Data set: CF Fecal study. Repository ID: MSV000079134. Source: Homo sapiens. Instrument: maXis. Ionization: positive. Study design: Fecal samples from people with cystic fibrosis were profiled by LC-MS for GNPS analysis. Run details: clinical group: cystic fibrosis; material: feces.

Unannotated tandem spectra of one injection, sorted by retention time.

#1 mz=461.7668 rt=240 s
mzs = [133.0857, 144.0769, 155.0983, 166.0901, 177.1120, 178.1159, 188.1027, 199.1258, 210.1152, 221.1396, 243.1470, 254.1414, 450.7769, 461.7642]
intensities = [100, 43, 23, 49, 83, 26, 42, 33, 36, 58, 36, 25, 21, 19]

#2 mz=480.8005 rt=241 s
mzs = [133.0851, 155.0984, 166.0880, 175.0942, 177.1115, 188.1021, 199.1245, 210.1132, 221.1381, 232.1290, 243.1508, 265.1641, 472.2849, 480.7966]
intensities = [87, 19, 17, 15, 100, 18, 41, 24, 56, 13, 37, 25, 18, 18]

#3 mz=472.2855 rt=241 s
mzs = [102.0666, 120.0814, 124.0797, 133.0852, 155.0976, 177.1116, 178.1171, 199.1246, 219.1456, 221.1372, 229.1544, 230.1566, 243.1504, 247.1450]
intensities = [5, 8, 5, 30, 9, 40, 5, 16, 5, 20, 100, 5, 8, 5]

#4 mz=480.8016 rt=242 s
mzs = [102.0663, 133.0854, 155.0982, 177.1120, 188.1029, 199.1248, 210.1142, 221.1385, 243.1515, 254.1396, 265.1631, 295.6900, 353.2138, 472.2853]
intensities = [16, 90, 16, 100, 17, 53, 16, 55, 22, 22, 23, 13, 18, 32]

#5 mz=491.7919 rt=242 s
mzs = [133.0851, 155.0984, 177.1120, 188.1029, 210.1153, 221.1375, 232.1300, 243.1532, 254.1426, 472.2855, 480.8011, 481.2990, 483.2790, 483.7814]
intensities = [100, 34, 82, 28, 26, 50, 37, 28, 39, 31, 50, 24, 67, 46]

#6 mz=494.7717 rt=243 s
mzs = [102.0674, 133.0859, 134.0880, 155.0982, 177.0521, 177.1119, 178.1173, 199.1244, 221.1385, 243.1512, 254.1421, 265.1641, 483.2797, 494.7707]
intensities = [15, 100, 13, 43, 11, 95, 10, 53, 62, 24, 9, 25, 18, 21]

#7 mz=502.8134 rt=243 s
mzs = [102.0673, 133.0861, 155.0999, 166.0900, 177.1116, 188.1021, 199.1246, 210.1151, 221.1383, 232.1301, 243.1515, 265.1638, 494.2986, 502.8121]
intensities = [22, 66, 19, 19, 100, 29, 29, 16, 52, 20, 36, 25, 26, 13]

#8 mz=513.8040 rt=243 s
mzs = [133.0851, 177.1117, 188.1025, 210.1157, 221.1381, 232.1261, 254.1404, 494.3029, 502.8143, 503.3142, 505.2932, 505.7943, 511.3258, 513.8052]
intensities = [89, 67, 31, 36, 27, 28, 30, 32, 65, 34, 100, 52, 34, 73]

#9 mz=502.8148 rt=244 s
mzs = [102.0678, 133.0857, 144.0759, 155.0982, 166.0884, 177.1118, 188.1026, 199.1245, 210.1154, 221.1377, 232.1298, 243.1506, 265.1653, 502.8114]
intensities = [20, 100, 23, 23, 27, 96, 34, 39, 25, 62, 19, 32, 27, 20]

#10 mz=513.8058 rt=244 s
mzs = [133.0853, 177.1115, 188.1028, 210.1154, 221.1373, 232.1274, 254.1415, 494.3006, 502.8141, 503.3158, 505.2898, 505.7929, 511.3291, 513.8021]
intensities = [86, 100, 25, 28, 43, 42, 25, 30, 45, 34, 81, 47, 26, 51]

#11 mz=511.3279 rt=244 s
mzs = [102.0678, 133.0856, 177.1122, 221.1366, 232.1316, 254.1419, 265.1639, 276.1552, 494.3041, 502.8128, 503.3123, 505.2904, 505.7937, 511.3258]
intensities = [22, 100, 63, 33, 22, 31, 18, 20, 27, 64, 22, 61, 31, 29]

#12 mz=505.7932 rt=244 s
mzs = [133.0856, 144.0768, 155.1000, 166.0892, 177.1125, 178.1133, 188.1023, 199.1246, 210.1170, 221.1373, 232.1272, 243.1515, 254.1423, 503.2850]
intensities = [100, 23, 30, 24, 88, 17, 31, 21, 44, 56, 16, 15, 21, 15]

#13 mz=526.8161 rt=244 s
mzs = [133.0856, 166.0891, 175.0955, 177.1119, 188.1031, 199.1255, 210.1157, 221.1375, 229.1546, 232.1302, 243.1519, 254.1421, 265.1652, 526.8178]
intensities = [86, 21, 21, 80, 32, 37, 50, 66, 57, 45, 27, 38, 23, 100]

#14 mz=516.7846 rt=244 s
mzs = [133.0854, 155.0983, 166.0892, 175.0970, 177.1111, 188.1037, 199.1245, 221.1390, 232.1268, 243.1518, 265.1647, 505.2896, 505.7939, 516.7857]
intensities = [93, 41, 14, 14, 100, 14, 34, 53, 21, 19, 34, 23, 24, 32]

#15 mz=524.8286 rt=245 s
mzs = [102.0668, 133.0854, 144.0774, 177.1117, 188.1024, 199.1242, 210.1164, 221.1381, 229.1524, 232.1296, 243.1515, 265.1635, 516.3159, 524.8245]
intensities = [14, 100, 17, 100, 33, 28, 24, 57, 30, 25, 32, 32, 17, 16]

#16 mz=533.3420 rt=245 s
mzs = [133.0862, 177.1116, 221.1391, 232.1283, 243.1503, 254.1444, 265.1616, 516.3110, 524.8273, 525.3290, 525.8312, 527.3042, 527.8082, 533.3423]
intensities = [70, 72, 25, 29, 16, 27, 18, 26, 100, 38, 15, 74, 28, 38]

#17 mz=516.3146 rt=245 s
mzs = [102.0685, 124.0788, 133.0854, 146.0934, 155.0987, 168.1065, 177.1121, 199.1262, 221.1375, 243.1508, 244.1520, 265.1635, 309.1906, 353.2148]
intensities = [12, 11, 79, 8, 41, 9, 100, 45, 84, 25, 8, 19, 13, 10]

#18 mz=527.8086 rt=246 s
mzs = [102.0664, 133.0860, 166.0891, 177.1120, 188.1026, 199.1249, 210.1161, 221.1379, 229.1517, 232.1283, 243.1538, 254.1444, 265.1650, 397.2444]
intensities = [18, 100, 28, 69, 44, 21, 35, 58, 26, 44, 16, 19, 21, 16]

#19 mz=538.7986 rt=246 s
mzs = [133.0851, 166.0888, 177.1119, 188.1047, 210.1158, 221.1386, 232.1292, 254.1421, 309.1900, 527.3047, 527.8104, 535.8159, 536.3141, 538.8008]
intensities = [91, 37, 100, 29, 25, 30, 23, 23, 22, 43, 36, 24, 55, 56]

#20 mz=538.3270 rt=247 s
mzs = [102.0659, 124.0793, 133.0860, 134.0883, 155.0984, 175.0946, 177.1117, 199.1249, 221.1388, 243.1514, 265.1655, 353.2127, 527.3001, 535.8179]
intensities = [16, 13, 83, 7, 32, 9, 100, 23, 53, 23, 19, 9, 12, 9]

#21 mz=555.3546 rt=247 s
mzs = [133.0868, 177.1116, 199.1803, 221.1378, 229.1548, 230.1565, 254.1452, 265.1636, 295.6872, 546.8385, 547.3416, 549.3161, 549.8199, 555.3530]
intensities = [98, 64, 18, 28, 82, 19, 18, 23, 23, 100, 69, 72, 32, 81]

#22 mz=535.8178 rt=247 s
mzs = [117.0903, 124.0810, 131.0696, 133.0860, 155.0979, 168.1053, 177.1117, 199.1240, 221.1378, 243.1518, 265.1630, 309.1918, 524.8285, 535.8164]
intensities = [11, 14, 12, 78, 21, 9, 100, 61, 55, 46, 24, 11, 12, 12]

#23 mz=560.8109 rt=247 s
mzs = [133.0853, 155.0979, 177.1122, 199.1274, 221.1379, 232.1284, 243.1510, 265.1631, 549.3178, 549.8180, 550.3190, 557.8300, 558.3316, 560.8103]
intensities = [100, 19, 79, 29, 56, 15, 25, 23, 25, 25, 20, 21, 45, 70]

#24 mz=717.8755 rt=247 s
mzs = [129.1036, 166.0869, 183.1489, 212.1402, 213.1396, 226.1206, 263.1387, 264.1403, 318.1466, 323.1702, 437.2340, 533.3072, 585.3039, 586.3043]
intensities = [7, 13, 7, 8, 8, 9, 100, 21, 19, 10, 8, 11, 18, 8]

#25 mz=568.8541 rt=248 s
mzs = [102.0670, 124.0808, 133.0856, 177.1111, 188.1012, 199.1245, 210.1168, 221.1376, 232.1304, 243.1495, 254.1401, 265.1643, 397.2401, 568.8530]
intensities = [18, 19, 100, 77, 17, 15, 15, 38, 16, 24, 19, 27, 15, 25]

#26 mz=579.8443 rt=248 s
mzs = [133.0860, 134.0891, 144.0773, 177.1109, 210.1179, 221.1378, 568.8534, 569.3561, 569.8553, 571.3300, 571.8290, 577.3649, 577.8657, 579.8458]
intensities = [56, 11, 21, 67, 11, 20, 43, 19, 14, 44, 25, 43, 30, 100]

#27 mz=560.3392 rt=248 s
mzs = [102.0670, 124.0802, 133.0853, 155.0986, 177.1118, 199.1245, 219.1219, 221.1389, 243.1498, 265.1638, 287.1777, 309.1904, 557.8293, 558.3307]
intensities = [16, 14, 80, 39, 100, 38, 12, 67, 46, 21, 11, 15, 11, 12]

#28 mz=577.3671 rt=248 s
mzs = [102.0650, 124.0794, 133.0850, 177.1116, 221.1388, 254.1437, 276.1529, 568.8517, 569.3550, 569.8582, 571.3300, 571.8298, 572.3373, 577.3637]
intensities = [23, 17, 87, 73, 40, 15, 19, 100, 78, 23, 48, 21, 18, 64]

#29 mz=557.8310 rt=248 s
mzs = [102.0670, 124.0792, 133.0852, 155.0972, 177.1122, 178.1168, 199.1247, 221.1374, 222.1387, 239.1483, 243.1512, 265.1666, 309.1918, 549.3162]
intensities = [19, 13, 100, 36, 88, 10, 36, 55, 10, 10, 49, 31, 12, 18]

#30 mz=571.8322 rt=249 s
mzs = [102.0687, 133.0856, 144.0772, 168.1037, 177.1103, 188.1034, 199.1254, 210.1159, 221.1378, 222.1433, 243.1492, 254.1402, 265.1661, 276.1566]
intensities = [26, 100, 21, 15, 97, 29, 17, 44, 54, 16, 17, 22, 21, 22]
